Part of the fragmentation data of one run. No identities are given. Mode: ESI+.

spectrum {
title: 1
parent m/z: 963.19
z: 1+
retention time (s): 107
mz	Abundance
153.0182	100
154.0215	22
209.0444	21
181.0494	8
275.0547	7
210.0478	7
247.0600	5
293.0653	4
233.0443	4
85.0289	4
276.0582	4
155.0227	4
251.0548	3
221.0446	3
263.0547	3
205.0494	2
182.0528	2
248.0633	2
191.0337	2
177.0182	2
234.0475	2
294.0684	2
}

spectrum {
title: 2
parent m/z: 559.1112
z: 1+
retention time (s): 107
mz	Abundance
153.0182	100
79.0218	71
64.0030	31
209.0441	18
181.0492	11
275.0544	9
64.0066	8
247.0598	4
230.9945	3
154.0218	2
205.0497	2
85.0286	2
233.0441	2
191.0332	2
}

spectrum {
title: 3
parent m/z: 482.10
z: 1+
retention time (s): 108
mz	Abundance
153.0181	100
154.0214	11
181.0493	10
85.0288	5
247.0600	5
275.0546	5
233.0441	4
205.0494	4
209.0443	3
221.0444	3
219.0649	3
177.0184	2
197.0440	2
293.0655	2
191.0333	2
}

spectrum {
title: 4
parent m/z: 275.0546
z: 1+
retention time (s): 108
mz	Abundance
260.0312	100
275.0545	97
247.0599	42
229.0493	39
219.0649	34
257.0443	29
215.0337	28
243.0288	25
159.0439	24
233.0439	24
232.0364	22
187.0388	21
199.0390	19
205.0491	18
207.0287	17
216.0414	17
204.0412	13
261.0350	11
171.0438	9
191.0703	8
179.0336	7
201.0535	7
131.0491	7
230.0544	7
176.0469	7
177.0550	5
231.0652	5
231.0282	5
}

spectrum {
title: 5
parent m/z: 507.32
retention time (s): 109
mz	Abundance
507.3151	100
379.2677	24
380.2706	3
377.2044	3
490.2873	2
489.2975	1
266.1837	1
153.0182	1
376.2136	1
}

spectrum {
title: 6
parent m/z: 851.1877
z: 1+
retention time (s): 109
mz	Abundance
153.0183	100
209.0444	26
275.0547	16
233.0448	12
247.0599	12
181.0497	11
251.0549	9
293.0657	8
205.0503	6
85.0289	6
154.0214	5
191.0342	5
221.0450	5
263.0549	4
197.0441	4
219.0649	3
103.0392	3
215.0341	3
}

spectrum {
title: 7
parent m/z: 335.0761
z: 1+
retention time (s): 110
mz	Abundance
275.0550	100
233.0445	67
247.0602	50
231.0290	30
199.0392	28
257.0443	28
289.0707	24
204.0420	23
205.0494	21
335.0765	20
229.0495	17
215.0340	15
179.0341	15
216.0418	15
187.0389	14
219.0650	12
243.0287	11
261.0393	9
176.0467	9
189.0185	8
276.0586	8
293.0657	7
221.0445	7
217.0132	6
159.0444	6
167.0345	6
234.0490	6
177.0543	5
}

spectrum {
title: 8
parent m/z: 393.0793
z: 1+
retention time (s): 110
mz	Abundance
149.0234	100
150.0266	59
309.0461	22
71.0860	19
346.2106	15
57.0705	14
294.0219	14
310.0477	6
65.9052	5
114.0918	5
266.1820	5
72.0894	4
276.0118	4
368.1924	4
221.0433	4
161.1077	4
65.9089	3
106.9062	3
253.0872	3
151.0291	3
60.0429	3
}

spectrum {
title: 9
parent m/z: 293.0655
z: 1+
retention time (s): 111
mz	Abundance
243.0288	100
219.0651	75
247.0601	64
263.0548	57
215.0338	48
275.0551	46
293.0655	42
221.0444	33
260.0313	30
207.0290	29
159.0444	29
205.0493	29
233.0443	28
187.0390	27
193.0495	22
244.0353	21
232.0364	20
114.0915	19
204.0419	19
195.0287	16
229.0494	13
203.0337	12
176.0466	12
179.0339	12
175.0387	11
217.0495	10
191.0343	10
177.0549	10
}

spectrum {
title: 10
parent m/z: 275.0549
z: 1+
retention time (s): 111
mz	Abundance
275.0546	100
260.0314	93
229.0493	77
219.0650	76
247.0600	73
159.0439	62
257.0440	62
187.0388	59
215.0336	58
199.0390	57
243.0287	54
216.0410	42
233.0441	39
232.0363	37
205.0489	32
171.0439	30
176.0701	29
204.0417	27
207.0288	24
114.0915	23
191.0698	23
201.0543	20
230.0549	17
55.0186	16
177.0542	14
179.0337	13
114.1278	13
131.0491	13
}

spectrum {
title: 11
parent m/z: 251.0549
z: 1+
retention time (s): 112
mz	Abundance
205.0496	100
233.0444	69
191.0340	49
177.0546	34
219.0288	34
95.0860	29
81.0704	26
175.0389	20
69.0706	14
109.1016	12
147.0441	12
67.0549	10
206.0528	10
83.0860	10
97.1015	9
119.0494	9
173.0233	8
234.0482	7
190.0257	7
121.1012	7
145.0280	6
149.0595	6
55.0549	6
192.0393	5
163.0388	5
107.0856	5
251.0546	5
223.0594	5
}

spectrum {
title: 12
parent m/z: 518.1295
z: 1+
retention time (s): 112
mz	Abundance
172.0392	100
209.0444	34
146.0601	13
173.0428	7
145.0495	5
85.0288	4
148.0392	4
116.0497	4
103.0393	3
210.0475	3
}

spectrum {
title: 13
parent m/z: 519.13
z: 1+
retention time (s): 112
mz	Abundance
172.0393	100
209.0444	33
173.0429	19
146.0602	14
210.0480	7
145.0494	5
85.0289	4
116.0497	4
148.0392	4
191.0338	2
}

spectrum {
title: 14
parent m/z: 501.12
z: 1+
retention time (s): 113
mz	Abundance
172.0393	100
209.0445	38
173.0428	18
116.0497	8
210.0479	6
177.0181	3
144.0444	2
}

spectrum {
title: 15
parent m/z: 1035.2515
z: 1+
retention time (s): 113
mz	Abundance
172.0393	100
209.0445	47
146.0601	13
145.0496	8
173.0428	5
116.0497	4
85.0289	3
190.0498	3
103.0393	3
210.0479	3
251.0549	2
148.0393	2
}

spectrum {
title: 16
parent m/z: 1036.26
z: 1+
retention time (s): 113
mz	Abundance
172.0394	100
209.0446	45
173.0429	14
146.0603	13
145.0497	8
210.0479	6
116.0497	5
85.0290	3
190.0501	3
103.0393	3
251.0553	3
148.0394	3
}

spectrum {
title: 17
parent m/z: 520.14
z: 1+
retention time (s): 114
mz	Abundance
172.0393	100
173.0428	67
209.0445	30
210.0477	21
146.0605	13
147.0636	10
174.0453	9
145.0494	6
85.0290	5
211.0493	5
148.0396	5
116.0492	5
103.0392	2
144.0444	2
}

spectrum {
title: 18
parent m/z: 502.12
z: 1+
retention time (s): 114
mz	Abundance
172.0394	100
173.0429	66
209.0446	33
210.0480	25
174.0451	10
116.0497	9
211.0495	6
117.0531	4
63.9472	3
177.0183	3
144.0445	2
}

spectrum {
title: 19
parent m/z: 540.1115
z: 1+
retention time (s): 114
mz	Abundance
332.0741	100
540.1116	96
272.0530	65
170.0213	61
230.0440	51
260.0499	45
262.0297	35
316.0792	29
145.0076	28
216.0030	26
333.0790	25
278.0005	23
311.0331	18
231.0274	14
393.0783	13
351.0673	12
273.0557	12
232.0192	12
153.0189	11
184.0369	11
163.0174	9
172.0395	6
525.0884	6
242.0329	5
133.0078	5
317.0822	5
65.9064	4
248.0486	4
}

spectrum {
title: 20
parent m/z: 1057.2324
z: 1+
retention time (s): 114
mz	Abundance
540.1113	100
332.0740	22
541.1145	14
170.0212	6
272.0532	6
172.0392	5
393.0794	5
351.0692	3
525.0900	3
230.0441	3
231.0255	3
209.0444	2
}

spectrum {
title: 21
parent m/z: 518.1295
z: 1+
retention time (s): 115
mz	Abundance
172.0392	100
209.0446	29
64.0400	26
146.0595	12
173.0431	4
116.0497	3
145.0498	2
148.0393	2
}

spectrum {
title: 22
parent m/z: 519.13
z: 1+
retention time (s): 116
mz	Abundance
172.0392	100
209.0443	39
173.0429	20
89.0601	19
146.0600	16
210.0477	7
116.0500	5
145.0494	5
133.0861	4
85.0289	4
148.0392	4
}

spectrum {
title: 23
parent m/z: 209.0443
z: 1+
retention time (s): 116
mz	Abundance
209.0444	100
177.0182	38
194.0209	33
150.0311	17
181.0494	12
203.9380	8
149.0233	7
165.0545	6
184.9689	4
133.0284	4
185.9277	4
149.0596	4
186.9273	3
63.9455	3
166.0258	2
63.9493	2
121.0647	2
178.0218	2
149.0962	2
191.0330	2
195.0244	2
153.0544	2
121.0287	2
107.0856	1
185.9652	1
168.9171	1
121.1012	1
151.0350	1
}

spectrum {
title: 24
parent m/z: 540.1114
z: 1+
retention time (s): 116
mz	Abundance
540.1100	100
332.0739	84
170.0207	51
64.0463	51
64.0502	44
230.0433	43
272.0521	40
153.0182	29
114.0916	23
216.0031	14
481.2611	12
184.0374	10
351.0693	9
231.0254	9
316.0776	9
333.0755	8
113.0645	6
84.0099	6
162.0543	6
391.8952	6
226.0682	5
295.0287	5
}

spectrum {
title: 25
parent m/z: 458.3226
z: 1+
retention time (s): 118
mz	Abundance
114.0916	100
228.1593	63
245.1858	21
341.2429	21
440.3118	19
227.1754	14
96.0811	12
132.1019	10
358.2694	10
209.1645	9
340.2589	7
327.2267	7
229.1628	5
115.0949	4
441.3152	4
322.2484	3
342.2466	3
195.1488	3
113.1076	3
115.0758	2
246.1898	2
69.0704	2
214.1438	2
}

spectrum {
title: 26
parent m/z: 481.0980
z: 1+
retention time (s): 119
mz	Abundance
153.0182	100
114.0916	27
233.0442	9
181.0493	7
195.0287	7
434.3484	7
172.0392	7
453.3455	6
452.3593	6
247.0600	5
263.0545	5
275.0541	5
154.0218	5
209.0449	5
205.0493	5
228.1596	5
191.0338	5
197.0444	4
85.0288	4
219.0652	4
96.0812	4
245.0444	4
221.0444	3
146.0600	3
293.0648	3
209.1652	3
175.0386	2
193.0498	2
}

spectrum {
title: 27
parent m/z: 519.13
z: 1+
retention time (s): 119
mz	Abundance
172.0392	100
209.0443	52
146.0601	38
167.0699	21
173.0427	18
148.0390	13
233.0434	12
85.0289	10
210.0472	9
181.0495	9
147.0634	7
195.0293	7
197.0447	7
263.0547	7
145.0494	6
223.0600	5
247.0597	3
219.0645	3
144.0444	3
193.0496	3
191.0335	3
177.0183	3
114.0917	3
116.0497	2
221.0451	2
207.0651	2
69.0339	2
275.0552	2
}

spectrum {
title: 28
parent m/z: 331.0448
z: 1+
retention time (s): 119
mz	Abundance
299.0184	100
331.0445	54
316.0211	50
271.0234	15
300.0225	13
317.0245	5
253.0125	2
}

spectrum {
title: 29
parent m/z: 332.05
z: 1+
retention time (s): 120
mz	Abundance
299.0186	100
316.0213	53
300.0222	37
332.0481	21
271.0236	19
317.0247	18
272.0270	5
301.0259	4
253.0132	4
300.9969	3
283.9951	2
318.0260	2
}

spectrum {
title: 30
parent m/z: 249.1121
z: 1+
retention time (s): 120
mz	Abundance
249.1121	100
159.0804	77
187.0753	55
131.0856	37
204.0782	32
189.0910	26
161.0961	22
231.1016	21
129.0701	20
157.0649	19
171.0803	17
216.0781	14
199.0752	10
160.0840	8
143.0857	8
173.0598	8
145.0648	8
170.0723	8
188.0794	8
135.1170	7
221.1169	7
144.0572	7
205.0840	6
141.0700	6
169.0761	6
198.0676	6
218.0936	5
133.0649	5
}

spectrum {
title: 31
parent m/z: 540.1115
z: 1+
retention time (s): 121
mz	Abundance
540.1113	100
170.0213	96
393.0790	62
351.0683	30
230.0424	29
525.0891	26
315.0477	13
333.0585	8
171.0252	7
526.0905	6
394.0836	3
375.1453	3
522.0992	2
352.0721	2
219.1022	2
}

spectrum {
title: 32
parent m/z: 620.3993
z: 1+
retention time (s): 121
mz	Abundance
620.3994	100
492.3520	14
64.0707	4
490.2880	2
493.3535	2
377.2047	2
64.0671	1
602.3869	1
379.2677	1
}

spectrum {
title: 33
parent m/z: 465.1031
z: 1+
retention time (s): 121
mz	Abundance
137.0234	100
233.0444	24
191.0338	15
195.0289	14
263.0548	11
197.0443	9
205.0493	9
245.0441	8
219.0653	7
247.0600	7
235.0599	6
223.0596	6
193.0495	6
251.0549	6
175.0390	5
138.0268	5
221.0443	5
207.0653	5
64.0076	4
209.0446	4
153.0546	4
151.0387	4
69.0342	3
147.0445	3
275.0546	3
215.0341	3
217.0498	3
114.0913	3
}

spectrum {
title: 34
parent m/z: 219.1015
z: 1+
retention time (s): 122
mz	Abundance
189.0909	100
174.0675	48
219.1015	44
201.0909	40
159.0804	29
131.0856	28
157.0647	18
141.0698	16
129.0700	13
169.0645	13
175.0746	12
186.0675	12
190.0942	11
158.0726	7
191.1066	6
170.0723	5
202.0943	5
159.0065	4
163.1115	4
201.1638	3
134.9565	3
160.0841	3
95.0859	3
145.1012	3
161.0958	3
188.0831	3
160.0518	3
150.9508	3
}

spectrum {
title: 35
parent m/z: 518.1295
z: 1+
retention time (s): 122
mz	Abundance
172.0392	100
233.0444	72
146.0601	52
191.0339	31
195.0284	29
193.0491	21
223.0600	21
205.0490	17
197.0443	13
263.0540	11
69.0340	11
247.0596	9
209.0445	8
221.0447	8
173.0432	7
219.0647	4
234.0469	4
153.0544	4
219.0292	4
177.0546	4
99.0442	4
195.0663	3
109.0287	3
175.0389	3
251.0542	3
144.0443	3
245.0448	2
207.0645	2
}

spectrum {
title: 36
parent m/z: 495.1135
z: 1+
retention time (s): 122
mz	Abundance
167.0338	100
233.0443	19
191.0338	11
195.0288	10
263.0548	9
197.0443	9
181.0494	7
205.0494	7
219.0649	6
247.0600	6
168.0372	6
245.0444	6
223.0598	5
235.0598	4
209.0445	4
251.0546	4
193.0495	4
175.0389	4
221.0442	3
207.0650	3
69.0341	3
275.0552	3
215.0336	3
157.0498	3
64.0879	2
153.0545	2
159.0437	2
217.0494	2
}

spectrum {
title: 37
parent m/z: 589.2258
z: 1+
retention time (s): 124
mz	Abundance
589.2255	100
443.1675	13
397.1259	12
195.0284	8
167.0342	7
263.0550	3
65.9069	2
249.1121	2
574.1993	2
245.0455	2
572.3779	2
76.0473	1
65.9105	1
221.0452	1
65.9032	1
377.3865	1
281.1443	1
}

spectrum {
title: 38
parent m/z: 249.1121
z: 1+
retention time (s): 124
mz	Abundance
249.1122	100
159.0805	81
187.0754	59
131.0857	35
204.0782	35
189.0910	29
231.1017	24
161.0962	23
129.0701	23
157.0650	21
171.0804	17
216.0781	13
199.0754	10
143.0860	9
145.0650	9
63.8984	9
144.0569	8
170.0722	8
221.1172	8
205.0848	8
169.0763	7
218.0935	7
173.0599	7
188.0798	7
160.0838	7
141.0700	7
219.1013	6
206.0938	6
}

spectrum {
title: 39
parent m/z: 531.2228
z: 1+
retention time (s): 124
mz	Abundance
249.1122	100
187.0754	12
250.1158	10
159.0806	8
167.0702	7
189.0908	6
219.1019	5
231.1016	4
204.0780	3
221.1172	3
131.0854	2
161.0961	2
}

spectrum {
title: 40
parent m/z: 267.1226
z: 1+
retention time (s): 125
mz	Abundance
249.1118	100
159.0804	45
187.0754	41
189.0912	25
131.0857	23
204.0785	21
219.1013	17
231.1009	14
161.0956	12
250.1152	11
137.0598	11
157.0645	11
144.9473	7
129.0703	6
105.0338	6
143.0852	5
95.0861	5
221.1172	5
171.0800	5
128.9860	5
109.1014	5
121.1009	4
175.0757	4
173.0596	4
199.0751	4
110.9756	4
160.0836	4
98.9757	4
}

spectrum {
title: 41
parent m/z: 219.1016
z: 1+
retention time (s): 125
mz	Abundance
189.0910	100
174.0675	51
201.0910	39
219.1015	39
159.0805	30
131.0856	30
190.0943	27
157.0648	20
141.0699	18
175.0735	18
129.0701	17
169.0647	14
186.0676	14
202.0944	12
158.0717	10
160.0837	8
170.0709	7
132.0889	6
161.0963	5
191.1086	5
187.0726	5
131.0491	4
160.0519	4
142.0731	4
137.0597	3
130.0728	3
188.0833	3
144.0572	3
}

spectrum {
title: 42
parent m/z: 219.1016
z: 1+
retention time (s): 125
mz	Abundance
189.0909	100
219.1014	45
174.0674	45
201.0909	41
159.0804	30
131.0856	26
157.0647	19
141.0698	16
169.0645	15
129.0699	13
186.0674	12
175.0747	11
190.0943	10
158.0726	8
170.0723	6
191.1065	6
202.0942	4
64.0687	4
161.0961	4
188.0830	3
144.0568	3
163.0750	3
131.0491	3
160.0516	3
137.0596	3
187.0738	2
132.0890	2
160.0838	2
}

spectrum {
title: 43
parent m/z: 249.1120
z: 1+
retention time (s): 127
mz	Abundance
249.1120	100
159.0804	77
187.0753	54
204.0780	35
131.0856	32
189.0909	29
231.1015	26
129.0699	21
161.0960	21
171.0802	19
157.0648	18
216.0780	13
199.0754	10
143.0855	9
145.0649	9
170.0721	8
221.1171	7
188.0798	7
173.0599	7
205.0834	7
160.0840	6
169.0766	6
141.0695	6
144.0571	6
198.0674	6
218.0934	5
128.0620	5
219.1010	5
}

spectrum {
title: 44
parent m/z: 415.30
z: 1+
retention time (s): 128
mz	Abundance
114.0916	100
228.1592	24
115.0949	11
245.1858	7
229.1626	6
227.1751	6
341.2410	5
132.1019	4
96.0812	3
209.1647	3
113.1076	3
342.2461	3
115.0758	2
169.1334	2
340.2594	2
}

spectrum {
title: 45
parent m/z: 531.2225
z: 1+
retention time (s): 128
mz	Abundance
249.1121	100
187.0752	13
250.1155	11
167.0702	9
64.0120	8
159.0803	7
189.0910	7
219.1020	6
111.0442	4
137.0598	4
204.0779	4
221.1175	3
231.1012	3
131.0857	3
161.0959	2
181.0862	2
114.0914	2
}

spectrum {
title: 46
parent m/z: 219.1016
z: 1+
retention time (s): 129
mz	Abundance
189.0909	100
174.0675	49
201.0910	43
219.1015	40
159.0804	29
131.0856	28
157.0647	18
141.0698	18
169.0645	14
129.0700	13
186.0675	13
175.0745	12
190.0944	10
158.0727	7
170.0721	7
191.1066	7
202.0945	4
161.0959	3
188.0822	3
137.0594	3
160.0842	3
131.0491	3
160.0519	2
187.0734	2
163.0753	2
}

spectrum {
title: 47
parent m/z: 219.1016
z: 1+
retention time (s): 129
mz	Abundance
189.0910	100
174.0675	53
201.0910	39
219.1015	38
159.0805	31
131.0856	29
190.0943	26
157.0648	21
175.0737	20
141.0699	18
129.0700	16
169.0647	15
186.0676	14
202.0943	12
158.0723	9
170.0717	8
160.0838	7
203.1074	7
132.0890	6
191.1080	5
171.0803	5
142.0732	4
187.0720	4
188.0831	4
161.0963	4
143.0857	4
131.0493	3
160.0519	3
}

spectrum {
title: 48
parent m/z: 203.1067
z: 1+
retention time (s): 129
mz	Abundance
203.1066	100
171.0804	56
143.0855	36
175.0753	35
188.0832	18
174.0676	16
162.0675	14
128.0622	10
172.0839	6
161.0598	6
95.0859	5
84.9603	5
147.1167	4
109.1016	3
160.0517	3
133.1015	3
144.0887	3
143.0491	3
107.0859	3
119.0856	3
137.0598	3
176.0787	3
105.0704	2
115.0543	2
81.0703	2
161.1324	2
129.0707	2
153.0700	2
}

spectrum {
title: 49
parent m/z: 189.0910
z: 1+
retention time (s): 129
mz	Abundance
189.0909	100
174.0674	41
129.0699	21
157.0647	20
158.0725	5
161.0960	4
131.0856	4
175.0708	3
128.0620	2
133.1012	2
119.0858	2
63.9645	2
143.0852	1
161.0591	1
63.9683	1
146.0724	1
130.0728	1
144.9469	1
105.0703	1
173.0596	1
95.0859	1
84.0448	1
147.1169	1
145.0644	1
}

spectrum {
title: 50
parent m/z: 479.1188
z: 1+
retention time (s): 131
mz	Abundance
151.0389	100
209.0443	13
247.0600	12
197.0445	10
263.0549	10
195.0289	9
219.0650	8
233.0443	7
152.0423	6
181.0493	6
85.0289	6
245.0446	5
191.0338	4
235.0600	4
350.2415	4
275.0549	3
159.0437	3
114.0916	3
207.0657	3
205.0497	3
175.0393	3
215.0341	3
216.0410	2
317.0648	2
221.0444	2
}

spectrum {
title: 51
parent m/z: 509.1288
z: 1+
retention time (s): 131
mz	Abundance
359.0757	100
389.0863	89
181.0494	29
413.0862	23
114.0915	21
425.0862	17
385.0930	16
390.0895	15
360.0790	14
371.0747	13
399.1088	12
374.0620	9
228.1583	8
437.0846	7
347.0760	7
455.0960	6
373.0537	5
383.0760	5
85.0287	5
414.0882	4
344.0515	4
345.0589	3
346.0675	3
195.0282	3
329.0669	3
385.0532	2
}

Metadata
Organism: Euphorbiaceae
Instrument: Q-Exactive Plus
Preparation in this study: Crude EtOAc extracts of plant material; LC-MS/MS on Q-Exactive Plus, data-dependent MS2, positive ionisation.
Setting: New Caledonia
Extract: ethyl acetate
Method: Q-Exactive Plus, ddMS2, positive mode
Material: plant crude extract
Project: New Caledonian Euphorbiaceae part2
Accession: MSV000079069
